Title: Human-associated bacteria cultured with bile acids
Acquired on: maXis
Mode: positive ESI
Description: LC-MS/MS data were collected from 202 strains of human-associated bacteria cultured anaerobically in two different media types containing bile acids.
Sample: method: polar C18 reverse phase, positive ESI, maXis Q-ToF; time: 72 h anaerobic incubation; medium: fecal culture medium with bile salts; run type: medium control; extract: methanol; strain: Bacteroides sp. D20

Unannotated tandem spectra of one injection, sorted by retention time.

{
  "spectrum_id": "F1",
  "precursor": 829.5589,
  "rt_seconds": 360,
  "peaks": [[184.0738, 19.0], [357.2850, 3.0], [358.2793, 3.5], [415.2882, 6.2], [416.2778, 4.2], [431.2507, 2.3], [433.2889, 2.8], [437.1959, 14.9], [437.2638, 100.0], [438.1953, 5.9], [438.2658, 32.9], [439.1889, 2.7], [439.2737, 4.1], [452.3116, 2.5], [455.2731, 7.6], [496.2199, 2.6], [497.2128, 3.1], [635.8914, 2.5], [667.8332, 2.4], [756.5128, 2.3], [825.5646, 2.3], [829.5541, 6.1]]
}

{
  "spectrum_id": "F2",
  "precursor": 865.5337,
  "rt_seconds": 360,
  "peaks": [[80.9471, 55.9], [262.9188, 9.3], [331.1565, 9.0], [357.2737, 10.2], [412.1949, 16.8], [431.2366, 9.3], [436.8837, 11.0], [437.2700, 21.2], [438.2693, 22.9], [473.2394, 100.0], [474.2453, 46.8], [475.2413, 50.5], [476.2451, 13.9], [478.2609, 10.5], [506.2459, 13.7], [551.1828, 10.2], [610.2104, 9.0], [623.8612, 14.6], [671.3405, 12.2], [800.7619, 11.2], [823.5322, 12.0], [857.0198, 12.0]]
}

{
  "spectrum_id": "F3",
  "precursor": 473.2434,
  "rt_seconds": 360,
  "peaks": [[80.9491, 16.7], [81.0667, 8.7], [188.1566, 10.0], [226.9346, 9.4], [239.1769, 8.7], [258.0874, 11.9], [280.1490, 10.0], [305.1384, 14.6], [381.2025, 8.7], [395.2213, 13.9], [411.2198, 11.0], [413.2422, 35.2], [415.2854, 100.0], [419.2325, 9.8], [431.2493, 94.5], [433.2942, 22.6], [437.2633, 44.8], [438.2608, 18.9], [440.2594, 8.7], [449.2588, 48.2], [450.7580, 9.6], [467.2649, 23.7]]
}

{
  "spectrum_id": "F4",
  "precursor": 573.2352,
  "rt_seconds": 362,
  "peaks": [[224.9890, 7.3], [228.1677, 8.7], [228.8863, 8.1], [265.1634, 7.3], [273.1050, 6.7], [283.1222, 7.1], [311.1364, 9.1], [323.9994, 8.7], [326.8723, 7.3], [366.8869, 10.3], [415.2867, 6.7], [416.2108, 17.9], [437.2659, 100.0], [438.2730, 19.4], [457.2798, 6.7], [469.2764, 7.1], [479.2177, 6.5], [481.0990, 6.9], [495.8110, 8.5], [542.2928, 6.9], [547.1732, 9.3], [553.1827, 7.3]]
}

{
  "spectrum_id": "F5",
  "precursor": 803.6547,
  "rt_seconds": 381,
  "peaks": [[82.9468, 11.1], [99.9890, 3.9], [158.9613, 3.9], [184.0720, 100.0], [200.9521, 13.0], [226.9497, 6.4], [339.9612, 3.8], [359.1335, 4.2], [391.0270, 4.6], [407.1735, 4.0], [483.1339, 4.2], [503.2933, 4.9], [507.8362, 4.8], [528.8965, 5.7], [552.8724, 5.6], [558.8688, 4.3], [572.2068, 4.9], [696.8121, 5.7], [737.0071, 4.0], [777.1859, 3.8], [781.5887, 4.2], [801.6830, 4.6]]
}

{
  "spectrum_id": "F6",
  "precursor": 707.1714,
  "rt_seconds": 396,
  "peaks": [[87.0417, 7.9], [125.0014, 7.9], [161.1178, 11.5], [184.0736, 100.0], [184.8872, 9.3], [185.0748, 13.6], [186.0757, 8.4], [200.9521, 15.6], [226.9554, 18.4], [270.8919, 9.1], [277.2154, 8.6], [294.8736, 10.3], [298.8711, 8.1], [299.0290, 8.4], [336.9339, 9.3], [371.2236, 13.9], [389.2675, 10.0], [474.9541, 11.7], [505.2476, 8.1], [617.1140, 9.1], [704.3472, 9.6], [707.1666, 50.5]]
}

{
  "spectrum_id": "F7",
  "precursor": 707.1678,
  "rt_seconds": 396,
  "peaks": [[158.9565, 8.6], [184.0728, 100.0], [186.0868, 7.0], [227.9626, 7.0], [230.9803, 5.3], [300.2913, 5.3], [319.9517, 5.6], [329.2171, 5.5], [391.9257, 7.0], [393.2516, 6.8], [433.9651, 5.9], [441.1341, 6.1], [487.7274, 5.6], [505.2886, 6.5], [527.0289, 7.6], [528.1581, 6.2], [532.1561, 5.2], [565.5648, 8.3], [640.4218, 6.4], [703.4238, 6.4], [705.5059, 7.0], [707.1713, 46.2]]
}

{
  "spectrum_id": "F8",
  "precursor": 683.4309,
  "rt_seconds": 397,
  "peaks": [[118.0516, 100.0], [158.9723, 68.9], [174.9715, 77.6], [213.0514, 50.0], [218.9310, 58.6], [226.9545, 56.9], [252.8855, 100.0], [326.9198, 51.7], [338.0333, 60.3], [359.0360, 79.3], [378.9065, 56.9], [384.7651, 65.5], [392.1623, 60.3], [397.1944, 58.6], [411.1082, 65.5], [435.9638, 48.3], [437.2023, 77.6], [553.3508, 48.3], [607.6620, 72.4], [635.3623, 75.8], [680.5377, 56.9], [681.4787, 65.5]]
}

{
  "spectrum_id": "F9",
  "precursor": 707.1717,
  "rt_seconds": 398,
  "peaks": [[90.9749, 4.2], [162.9409, 10.3], [175.1283, 5.9], [177.1115, 7.0], [184.0746, 100.0], [226.9600, 4.4], [345.1516, 7.3], [362.9192, 4.5], [446.8036, 8.4], [578.8693, 4.2], [579.8839, 4.7], [580.4827, 4.5], [639.4108, 5.1], [647.8507, 5.8], [651.9922, 6.1], [665.0010, 4.9], [704.6143, 6.6], [705.4099, 5.8], [705.4706, 4.5], [705.5184, 9.2], [705.5767, 5.9], [707.1722, 40.5]]
}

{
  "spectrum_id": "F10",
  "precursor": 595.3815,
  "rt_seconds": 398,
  "peaks": [[83.0581, 10.4], [184.8888, 8.4], [191.0279, 10.2], [193.1190, 11.9], [223.0926, 8.9], [249.1260, 11.6], [252.8730, 24.5], [268.3085, 11.9], [283.1020, 8.2], [283.2574, 8.9], [295.1210, 9.9], [311.3037, 8.2], [312.3261, 9.9], [326.9884, 8.4], [347.7851, 11.4], [393.2715, 15.8], [409.1023, 11.4], [410.1232, 8.9], [458.1725, 8.4], [592.3619, 11.4], [592.5533, 9.7], [595.3810, 100.0]]
}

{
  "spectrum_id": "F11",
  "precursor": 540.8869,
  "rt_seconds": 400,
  "peaks": [[121.1015, 7.6], [128.9560, 10.8], [158.9647, 14.3], [194.0906, 8.6], [200.9505, 100.0], [201.9583, 6.7], [222.9945, 8.6], [238.9297, 9.4], [256.2634, 8.0], [264.2710, 35.4], [268.9389, 9.6], [284.2847, 6.5], [287.0539, 8.8], [296.1214, 6.8], [311.2977, 7.0], [312.3003, 6.8], [313.2994, 6.7], [378.9080, 6.1], [424.7547, 7.2], [437.2110, 6.3], [471.0490, 8.6], [539.0087, 12.1]]
}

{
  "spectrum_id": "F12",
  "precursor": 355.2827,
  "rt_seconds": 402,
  "peaks": [[78.9843, 7.8], [83.0589, 4.1], [89.0064, 6.1], [97.0455, 4.3], [101.0419, 5.6], [101.0562, 5.2], [115.0554, 5.8], [119.0556, 7.1], [121.0996, 6.9], [133.1003, 7.6], [149.0948, 6.1], [184.0709, 8.7], [184.8892, 6.3], [186.0203, 6.9], [189.1624, 7.4], [207.0939, 5.9], [215.1762, 5.9], [247.1808, 7.1], [313.3218, 4.1], [353.2691, 5.9], [355.2807, 100.0]]
}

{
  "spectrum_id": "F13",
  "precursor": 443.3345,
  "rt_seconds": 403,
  "peaks": [[79.0573, 9.4], [90.9753, 10.1], [128.9558, 5.5], [132.9878, 12.1], [175.0355, 8.2], [184.8865, 8.7], [193.0079, 6.6], [210.0968, 6.4], [237.1111, 9.2], [256.2639, 7.8], [275.1138, 6.2], [310.8479, 7.6], [311.2993, 12.6], [329.1510, 11.7], [333.2014, 6.0], [355.1643, 6.0], [359.0242, 9.4], [373.0980, 8.0], [420.0676, 8.7], [441.3127, 4.6], [443.3361, 100.0]]
}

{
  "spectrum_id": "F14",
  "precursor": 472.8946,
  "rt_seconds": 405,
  "peaks": [[90.9753, 14.4], [109.1073, 19.1], [111.0457, 9.1], [124.0852, 8.8], [158.9622, 10.3], [184.8889, 12.3], [200.9512, 100.0], [226.8785, 29.4], [236.2264, 11.2], [265.0588, 17.9], [268.9586, 15.9], [268.9873, 10.6], [284.2576, 9.7], [287.2026, 9.7], [290.1878, 14.7], [294.8672, 9.4], [331.3105, 13.2], [335.2523, 11.2], [405.1581, 9.1], [415.3068, 12.1], [470.2687, 11.8], [471.2029, 9.7]]
}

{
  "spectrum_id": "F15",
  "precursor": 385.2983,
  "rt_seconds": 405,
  "peaks": [[97.1035, 12.4], [107.0883, 6.6], [128.9537, 6.6], [132.9844, 5.6], [135.1136, 5.8], [139.1111, 9.4], [177.0915, 9.2], [184.0703, 7.3], [184.8960, 10.5], [209.0769, 6.4], [211.0977, 7.1], [235.1288, 6.0], [251.0104, 6.9], [254.0141, 9.6], [264.2634, 7.3], [294.0818, 10.5], [315.1876, 6.0], [328.2282, 7.5], [358.1827, 4.9], [383.3149, 7.5], [385.2935, 100.0]]
}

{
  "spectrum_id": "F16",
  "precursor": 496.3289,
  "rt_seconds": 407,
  "peaks": [[83.0593, 8.7], [86.0583, 12.3], [90.9782, 100.0], [128.9538, 16.7], [156.0058, 12.3], [158.9680, 82.5], [159.9637, 10.5], [171.0147, 11.8], [179.1815, 9.3], [223.1090, 12.1], [225.8833, 9.3], [226.9527, 64.3], [268.2674, 12.3], [294.8607, 8.7], [298.9361, 14.1], [327.2263, 9.5], [352.9144, 12.3], [357.1463, 17.5], [358.1524, 11.1], [444.3401, 9.0], [477.2953, 9.8], [496.3285, 51.7]]
}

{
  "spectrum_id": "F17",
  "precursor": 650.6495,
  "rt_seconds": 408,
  "peaks": [[90.9722, 9.2], [124.9754, 7.0], [130.0452, 7.5], [133.0830, 9.0], [179.0679, 6.8], [200.9532, 11.9], [226.9473, 7.9], [230.9682, 7.1], [236.1397, 13.5], [252.2690, 13.5], [252.8802, 17.4], [264.2691, 100.0], [265.2826, 8.2], [282.2761, 15.4], [283.2824, 7.3], [292.2991, 7.0], [336.9239, 7.3], [353.2714, 7.1], [407.1313, 9.0], [433.2684, 7.1], [488.8841, 8.8], [594.8420, 6.8]]
}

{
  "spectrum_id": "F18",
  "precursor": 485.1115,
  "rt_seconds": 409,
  "peaks": [[80.9520, 10.9], [90.9764, 9.3], [97.0604, 8.3], [140.0657, 10.4], [149.1362, 13.0], [175.0345, 7.5], [184.8780, 9.6], [211.0347, 8.3], [226.9504, 8.8], [253.1338, 9.6], [283.2678, 9.6], [284.2508, 11.9], [284.8141, 15.3], [305.1574, 8.8], [315.1556, 9.6], [337.1982, 12.4], [414.2571, 10.6], [423.2785, 8.0], [437.2654, 20.5], [455.3480, 9.8], [483.2770, 14.2], [485.1161, 100.0]]
}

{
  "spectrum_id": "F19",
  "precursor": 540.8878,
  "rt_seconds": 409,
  "peaks": [[102.0886, 5.2], [121.1006, 4.5], [159.0425, 4.3], [174.9524, 5.4], [177.0884, 4.5], [200.9517, 100.0], [209.0085, 5.0], [254.2789, 5.3], [256.2680, 25.0], [257.2661, 5.1], [259.0154, 7.1], [264.2688, 6.6], [265.2695, 7.0], [275.1149, 4.7], [284.2997, 10.9], [297.2966, 4.8], [311.2932, 13.8], [312.2789, 5.2], [312.3327, 4.4], [378.3033, 4.5], [491.2881, 5.2], [539.3602, 4.4]]
}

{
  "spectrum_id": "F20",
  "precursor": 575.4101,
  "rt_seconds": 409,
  "peaks": [[110.0721, 6.8], [128.9511, 12.6], [134.1029, 8.7], [158.9664, 8.4], [294.9132, 6.0], [306.2478, 6.8], [322.8249, 4.1], [333.0599, 6.5], [346.7925, 7.7], [369.2531, 5.5], [371.8398, 10.6], [372.1514, 7.0], [437.1962, 6.8], [437.2844, 5.5], [443.3410, 7.5], [505.1204, 3.6], [528.4277, 6.0], [547.1826, 6.3], [572.5175, 7.7], [573.1443, 4.8], [573.5017, 5.8], [575.4090, 100.0]]
}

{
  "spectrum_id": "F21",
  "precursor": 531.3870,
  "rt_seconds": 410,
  "peaks": [[90.9750, 24.1], [136.1183, 3.2], [138.1647, 4.9], [148.9244, 3.2], [158.9643, 12.8], [171.0723, 4.7], [196.0891, 4.3], [200.9509, 4.0], [270.1931, 4.3], [283.2652, 22.7], [292.2222, 4.0], [382.2153, 3.2], [399.1923, 4.1], [415.3619, 4.3], [487.5594, 4.7], [493.0421, 3.2], [529.1306, 4.3], [529.4081, 4.3], [531.3864, 100.0]]
}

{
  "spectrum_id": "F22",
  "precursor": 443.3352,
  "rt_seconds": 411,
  "peaks": [[90.9766, 3.5], [104.9914, 4.7], [117.0914, 4.2], [128.9512, 3.9], [162.8998, 3.8], [190.9669, 5.0], [200.1150, 2.8], [262.8691, 4.2], [270.1540, 4.2], [295.2574, 4.0], [303.1281, 4.0], [316.2002, 3.2], [443.3357, 100.0]]
}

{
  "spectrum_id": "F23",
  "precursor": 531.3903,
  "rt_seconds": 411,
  "peaks": [[83.0655, 9.1], [90.9777, 22.5], [101.0593, 4.4], [120.9846, 4.3], [135.0793, 6.3], [158.9614, 3.6], [185.9013, 6.2], [189.9904, 5.1], [200.9559, 8.3], [226.9500, 5.8], [262.8590, 5.0], [283.2663, 4.3], [284.2704, 4.8], [329.2110, 3.5], [337.1979, 4.6], [349.1843, 5.8], [449.2231, 2.8], [474.3950, 3.0], [497.8072, 4.6], [528.4901, 3.4], [528.5510, 4.8], [531.3858, 100.0]]
}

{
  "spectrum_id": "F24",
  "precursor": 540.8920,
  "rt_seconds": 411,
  "peaks": [[90.9772, 7.9], [102.0914, 5.3], [135.0051, 6.4], [169.0455, 6.6], [200.9521, 100.0], [226.8758, 27.7], [226.9463, 4.9], [252.2684, 5.1], [256.2629, 15.3], [257.2755, 11.3], [259.0070, 4.7], [264.2691, 6.3], [265.2735, 6.5], [274.2784, 5.2], [282.3163, 7.8], [283.2657, 16.4], [284.2940, 24.3], [294.8754, 5.2], [311.2968, 10.5], [312.3004, 6.5], [334.9734, 4.7], [537.5694, 5.1]]
}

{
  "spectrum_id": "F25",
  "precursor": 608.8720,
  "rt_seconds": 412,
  "peaks": [[86.0045, 6.5], [142.9437, 5.5], [158.9639, 8.5], [200.9527, 100.0], [201.1454, 6.1], [201.9550, 15.1], [225.8839, 4.5], [226.9509, 7.6], [266.8557, 4.5], [268.9423, 4.2], [282.2734, 5.8], [293.8583, 6.8], [303.2590, 6.1], [309.2803, 4.7], [326.3028, 4.6], [336.9330, 25.0], [359.8460, 4.8], [363.1353, 5.1], [375.2510, 4.4], [378.8853, 6.3], [437.2662, 4.4], [605.4280, 8.8]]
}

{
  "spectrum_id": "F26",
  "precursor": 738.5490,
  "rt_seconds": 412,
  "peaks": [[96.0461, 6.5], [146.9834, 5.5], [184.0739, 77.3], [185.0788, 18.1], [186.0768, 6.1], [226.9520, 15.9], [232.9199, 7.3], [254.9921, 8.0], [357.1455, 5.5], [401.2260, 6.3], [408.0789, 10.3], [535.1444, 5.5], [538.4895, 5.7], [545.7085, 5.5], [575.3595, 7.4], [634.8250, 6.3], [665.9261, 5.8], [673.4852, 5.7], [692.5248, 11.8], [735.4800, 14.4], [736.4821, 6.7], [738.5469, 100.0]]
}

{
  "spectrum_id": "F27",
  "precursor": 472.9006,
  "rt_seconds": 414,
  "peaks": [[90.9746, 8.1], [106.9678, 6.3], [128.9502, 8.5], [132.9870, 6.7], [140.0722, 8.5], [184.8863, 6.1], [200.9539, 40.1], [206.9225, 8.7], [207.1195, 7.3], [226.9538, 9.5], [243.2510, 7.5], [279.1552, 6.9], [331.1145, 9.5], [334.9710, 7.3], [336.2220, 6.7], [415.2962, 6.9], [456.1738, 5.6], [470.4604, 5.2], [471.2114, 10.1], [471.3305, 100.0]]
}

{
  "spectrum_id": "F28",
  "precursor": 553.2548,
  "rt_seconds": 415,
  "peaks": [[80.9483, 4.7], [90.9772, 5.7], [109.0623, 3.6], [128.9479, 3.5], [166.2000, 2.9], [177.0896, 3.8], [184.8908, 7.1], [233.0224, 3.0], [238.9220, 3.6], [252.2704, 4.0], [264.2721, 11.2], [282.2852, 4.1], [298.3466, 3.8], [335.2190, 2.8], [342.2348, 2.9], [350.1917, 4.2], [419.1790, 9.3], [437.2681, 3.0], [496.4712, 3.8], [550.6268, 40.0], [551.6385, 17.9], [553.2549, 100.0]]
}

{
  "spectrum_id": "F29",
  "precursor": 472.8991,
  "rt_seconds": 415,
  "peaks": [[90.9765, 24.7], [98.0714, 8.3], [128.9596, 9.9], [140.0703, 8.6], [158.9655, 31.1], [180.0135, 8.6], [184.8938, 7.6], [198.9964, 7.8], [200.9519, 74.0], [201.9538, 9.1], [221.1102, 8.8], [233.1900, 9.9], [258.0964, 13.6], [269.9980, 8.3], [273.0452, 11.9], [284.1521, 8.3], [317.1991, 8.8], [336.9145, 10.4], [405.2657, 8.3], [406.3318, 8.1], [420.1128, 9.3], [471.3257, 100.0]]
}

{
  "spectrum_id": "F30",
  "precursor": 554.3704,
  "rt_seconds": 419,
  "peaks": [[90.9754, 11.9], [125.0567, 8.2], [130.0869, 8.4], [158.9613, 15.3], [216.9145, 19.9], [226.9514, 26.1], [238.9264, 11.7], [252.9588, 8.2], [264.2702, 25.6], [265.2679, 15.7], [283.2827, 8.5], [284.2895, 8.2], [284.8414, 7.3], [304.9987, 7.5], [346.8823, 7.3], [376.2704, 10.1], [550.6206, 9.4], [551.6310, 60.3], [552.3998, 8.9], [552.5768, 8.5], [552.6251, 24.7], [554.3702, 100.0]]
}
